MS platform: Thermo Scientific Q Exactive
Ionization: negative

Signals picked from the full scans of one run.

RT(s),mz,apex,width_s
421,786.335,1.5e5,11
421,429.651,1.5e5,8
421,549.997,1.5e5,16
421,656.669,1.5e5,13
421,925.678,1.4e5,18
421,675.669,1.4e5,18
421,178.950,1.4e5,41
421,479.326,1.3e5,26
421,433.493,1.3e5,37
421,730.669,1.2e5,26
421,606.995,1.2e5,13
421,132.030,1.2e5,14
421,196.973,1.2e5,20
421,875.339,1.2e5,24
421,329.982,1.2e5,14
421,942.016,1.1e5,16
421,147.066,1.1e5,41
421,758.503,1.1e5,10
421,125.001,1.1e5,11
421,623.331,1.1e5,16
421,356.483,1.0e5,44
421,129.032,1.0e5,14
421,748.336,1.0e5,6
421,980.014,1.0e5,26
421,661.995,1.0e5,18
421,291.210,9.9e4,71
421,195.043,9.6e4,6
421,728.006,9.5e4,30
421,929.009,9.4e4,9
421,209.059,9.3e4,7
421,129.940,9.3e4,21
421,643.661,9.2e4,38
421,141.973,9.0e4,43
421,319.241,8.1e4,73
421,928.341,8.0e4,47
421,944.510,8.0e4,21
421,566.999,7.1e4,10
421,702.503,6.9e4,14
423,129.019,4.0e5,24
423,438.485,3.6e5,20
423,596.496,3.5e5,16
423,597.495,3.2e5,17
423,783.007,2.8e5,18
423,519.987,2.5e5,26
423,215.129,2.5e5,21
423,873.342,2.4e5,17
423,570.993,2.3e5,24
423,598.493,2.2e5,18
423,545.490,2.2e5,14
423,802.672,2.2e5,17
423,542.494,2.2e5,20
423,146.046,2.2e5,14
423,129.050,2.0e5,44
423,660.664,1.6e5,17
423,187.061,1.6e5,14
423,541.496,1.6e5,38
423,841.334,1.6e5,8
423,659.332,1.5e5,64
423,71.014,1.5e5,88
423,278.477,1.5e5,13
423,927.011,1.4e5,40
423,365.247,1.4e5,77
423,606.329,1.3e5,43
423,199.098,1.3e5,34
423,588.661,1.3e5,49
423,834.678,1.2e5,60
423,160.061,1.1e5,10
423,192.067,1.0e5,30
423,201.077,1.0e5,14
423,918.509,9.9e4,20
423,819.008,9.7e4,64
423,229.145,9.2e4,17
423,837.675,8.7e4,27
423,173.045,7.8e4,17
423,158.046,7.8e4,11
423,784.671,7.1e4,13
424,119.035,3.5e5,43
424,208.065,3.3e5,7
424,144.030,3.2e5,23
424,329.093,3.2e5,10
424,144.067,2.6e5,33
424,622.998,2.5e5,40
424,170.046,1.2e5,16
424,100.040,1.2e5,30
424,165.019,8.4e4,23
424,156.067,8.1e4,26
424,137.047,7.2e4,23
425,127.989,4.2e5,17
425,201.113,4.0e5,21
425,116.979,3.9e5,17
425,126.031,3.9e5,52
425,157.051,2.2e5,21
425,156.030,1.4e5,24
425,200.932,1.0e5,16
425,128.010,8.4e4,27
425,198.935,7.4e4,13
425,83.050,4.8e4,19
427,96.922,3.8e5,20
427,198.954,3.7e5,40
427,158.082,3.0e5,30
427,127.015,3.0e5,113
427,185.082,2.8e5,31
427,171.066,2.5e5,31
427,125.097,2.2e5,33
427,165.078,1.9e5,11
427,113.061,1.5e5,30
427,144.870,1.5e5,16
427,171.078,1.4e5,17
427,146.867,1.4e5,17
427,108.902,1.4e5,23
427,85.029,1.4e5,82
427,127.076,1.4e5,41
427,111.082,1.1e5,17
427,184.061,9.0e4,17
427,137.083,8.4e4,10
427,110.899,8.3e4,20
427,197.958,8.3e4,43
427,161.045,8.2e4,36
427,227.129,6.6e4,16
427,155.108,6.1e4,59
427,243.160,4.2e4,11
428,130.051,3.6e5,30
428,129.056,3.5e5,113
428,88.040,3.4e5,71
428,171.103,3.0e5,109
428,179.038,2.8e5,7
428,74.024,2.6e5,103
428,252.942,1.2e5,17
428,130.889,1.0e5,8
428,170.082,9.9e4,27
428,128.892,9.4e4,10
428,325.185,8.2e4,55
428,169.051,7.3e4,14
428,111.009,6.6e4,36
428,254.939,5.0e4,7
428,211.098,3.8e4,20
428,222.968,3.8e4,13
430,169.070,4.2e5,10
430,258.921,3.2e5,16
430,389.291,2.9e5,102
430,158.061,1.9e5,29
430,108.045,1.7e5,11
430,218.094,1.7e5,63
430,128.999,1.6e5,16
430,137.024,1.6e5,57
430,329.923,1.6e5,8
430,137.036,1.6e5,31
430,93.035,1.6e5,69
430,269.212,1.5e5,58
430,130.996,1.4e5,18
430,121.033,1.3e5,32
430,303.233,1.3e5,62
430,276.932,1.3e5,20
430,132.954,1.2e5,13
430,323.011,1.2e5,7
430,131.071,1.2e5,40
430,464.302,1.1e5,10
430,86.025,1.1e5,45
430,122.025,1.0e5,11
430,112.040,1.0e5,27
430,269.249,9.4e4,168
430,335.125,9.3e4,11
430,278.975,9.1e4,6
430,300.968,8.6e4,10
430,149.047,8.1e4,59
430,257.925,8.0e4,14
430,99.045,7.6e4,42
430,233.045,7.3e4,14
430,125.036,7.0e4,122
430,222.991,6.5e4,6
430,167.997,6.4e4,10
430,365.012,6.0e4,6
430,208.061,5.7e4,6
430,145.041,5.6e4,39
430,259.921,5.4e4,8
430,111.045,5.1e4,37
430,192.959,4.8e4,45
430,126.904,4.8e4,23
430,95.050,4.8e4,21
430,167.035,4.7e4,30
430,203.046,4.7e4,21
430,228.026,4.5e4,42
430,275.935,4.1e4,7
430,154.051,3.9e4,21
430,155.046,3.7e4,36
431,173.004,3.6e5,16
431,135.895,3.5e5,24
431,130.957,3.2e5,14
431,157.908,3.1e5,7
431,236.045,3.0e5,14
431,162.842,2.7e5,11
431,98.967,2.5e5,34
431,276.978,2.2e5,8
431,287.034,2.1e5,8
431,205.050,2.0e5,23
431,148.040,2.0e5,65
431,143.071,1.9e5,92
431,312.909,1.8e5,14
431,144.045,1.8e5,24
431,118.969,1.6e5,48
431,175.001,1.2e5,14
431,329.082,1.0e5,6
431,166.835,1.0e5,13
431,141.092,9.2e4,56
431,74.962,9.1e4,66
431,248.973,8.9e4,115
431,162.020,8.7e4,113
431,136.040,8.3e4,23
431,136.893,8.0e4,27
431,166.836,8.0e4,11
431,133.014,7.3e4,18
431,188.023,7.1e4,16
431,137.987,6.8e4,9
431,120.045,6.7e4,20
431,192.030,6.3e4,11
431,311.912,6.2e4,7
431,118.030,5.9e4,39
431,124.040,5.8e4,52
431,209.057,5.8e4,6
431,80.965,5.7e4,10
431,211.036,5.5e4,21
431,123.020,5.1e4,16
431,95.976,4.5e4,11
431,170.024,4.5e4,6
431,297.153,4.4e4,81
431,224.068,4.4e4,6
431,168.041,3.9e4,20
431,126.056,3.9e4,24
431,186.077,3.8e4,11
433,92.034,2.7e5,40
433,220.031,1.6e5,14
433,223.029,1.4e5,11
433,225.026,1.3e5,10
433,164.837,9.8e4,13
433,163.840,7.4e4,11
433,213.052,6.8e4,21
433,207.047,6.2e4,23
433,145.087,6.0e4,58
433,144.111,4.9e4,66
433,246.914,4.8e4,11
434,210.932,4.1e5,19
434,243.082,3.7e5,33
434,154.062,2.8e5,39
434,129.092,2.7e5,108
434,152.884,2.1e5,13
434,111.020,2.1e5,111
434,150.887,1.8e5,20
434,89.052,1.6e5,10
434,186.114,1.4e5,37
434,187.039,1.3e5,14
434,137.892,1.3e5,20
434,114.020,1.0e5,101
434,311.169,9.2e4,76
434,165.837,7.3e4,17
434,295.228,7.0e4,84
434,123.048,6.1e4,34
434,194.046,6.0e4,11
434,105.038,5.7e4,37
434,154.881,5.4e4,20
434,339.200,5.1e4,72
434,326.760,4.6e4,13
434,160.040,4.2e4,21
435,152.035,2.6e5,109
435,227.202,2.3e5,109
435,219.175,2.2e5,89
435,253.217,2.2e5,109
435,157.087,2.1e5,112
435,250.982,2.0e5,21
435,263.064,1.8e5,10
435,132.900,1.6e5,24
435,268.801,1.6e5,16
435,135.045,1.5e5,108
435,89.043,1.3e5,34
435,210.044,1.2e5,14
435,270.798,1.2e5,13
435,215.010,1.2e5,128
435,94.030,1.1e5,47
435,266.804,1.1e5,14
435,94.005,1.0e5,108
435,210.842,1.0e5,16
435,209.934,9.6e4,20
435,252.979,9.6e4,17
435,114.056,8.3e4,84
435,271.228,7.6e4,45
435,182.057,7.4e4,26
435,72.993,7.2e4,62
435,149.024,7.1e4,36
435,185.118,6.4e4,120
435,153.869,6.3e4,13
435,293.029,4.9e4,14
435,189.861,4.9e4,16
435,328.757,4.4e4,11
435,135.048,4.3e4,29
435,125.024,3.9e4,37
435,97.029,3.8e4,92
437,106.041,3.2e5,40
437,74.024,2.5e5,34
437,241.217,1.5e5,108
437,327.233,1.1e5,53
437,79.939,9.8e4,13
437,265.061,6.3e4,10
437,212.839,5.4e4,17
437,94.951,5.4e4,29
437,152.047,5.2e4,27
437,96.009,4.4e4,64
438,90.019,4.3e5,34
438,197.808,4.1e5,13
438,195.811,2.9e5,14
438,160.842,2.3e5,13
438,162.839,2.2e5,13
438,199.805,2.0e5,11
438,159.103,6.5e4,122
438,116.072,6.0e4,119
438,98.949,4.5e4,52
438,201.802,3.8e4,10
438,96.985,3.7e4,52
440,141.070,9.2e4,17
440,186.104,6.6e4,115
441,235.072,2.3e5,12
441,306.058,2.1e5,10
441,121.944,1.3e5,68
441,110.025,7.5e4,32
441,303.084,5.0e4,7
441,157.077,3.9e4,16
443,76.970,3.0e5,89
443,88.998,1.4e5,35
443,176.983,9.5e4,11
443,127.990,8.6e4,17
443,116.979,6.5e4,12
443,286.912,5.5e4,26
444,171.139,3.0e5,108
444,98.061,1.8e5,13
444,235.954,1.3e5,56
444,169.087,1.1e5,108
444,134.036,8.1e4,53
444,250.835,4.9e4,13
444,321.103,4.2e4,6
445,246.056,3.8e5,40
445,95.980,1.9e5,89
445,135.031,1.2e5,51
445,261.067,1.0e5,27
445,250.145,7.8e4,118
445,258.848,4.3e4,22
447,119.947,3.9e5,68
447,265.075,1.3e5,108
447,302.066,1.1e5,7
447,156.005,5.4e4,88
447,95.010,5.2e4,13
447,256.851,4.4e4,26
448,297.244,1.2e5,134
448,257.240,3.9e4,118
450,95.010,5.4e4,61
450,151.063,5.0e4,32
453,96.977,1.3e5,74
453,176.984,1.1e5,12
453,198.892,9.0e4,41
454,86.000,1.5e5,106
456,238.885,6.2e4,49
457,200.889,5.8e4,48
457,112.015,3.8e4,20
458,176.002,9.1e4,14
460,156.001,1.2e5,94
460,196.994,1.0e5,95
461,156.999,8.6e4,106
461,214.996,4.8e4,10
461,173.957,4.1e4,64
461,240.882,4.0e4,49
461,180.041,3.9e4,54
463,114.031,6.6e4,9
463,97.004,6.3e4,9
463,193.013,3.9e4,6
464,255.089,2.8e5,7
464,435.152,1.6e5,7
464,375.131,1.2e5,10
464,221.067,1.1e5,106
464,411.108,5.4e4,7
466,185.043,7.2e4,12
466,116.080,3.8e4,98
467,113.055,1.7e5,276
469,103.006,1.2e5,12
469,156.965,8.0e4,52
470,151.061,5.9e4,65
470,232.979,4.6e4,82
470,313.098,4.6e4,12
470,182.923,4.5e4,48
471,359.152,1.1e5,10
471,94.951,5.1e4,17
473,159.066,2.6e5,65
473,176.984,1.1e5,15
473,307.113,6.6e4,12
474,222.937,7.4e4,66
476,205.098,2.2e5,9
476,235.073,9.3e4,12
477,163.082,5.9e4,20
477,115.007,4.9e4,116
477,281.108,4.3e4,15
479,210.041,4.1e4,15
480,140.964,1.2e5,28
483,180.926,1.2e5,49
483,286.891,4.8e4,58
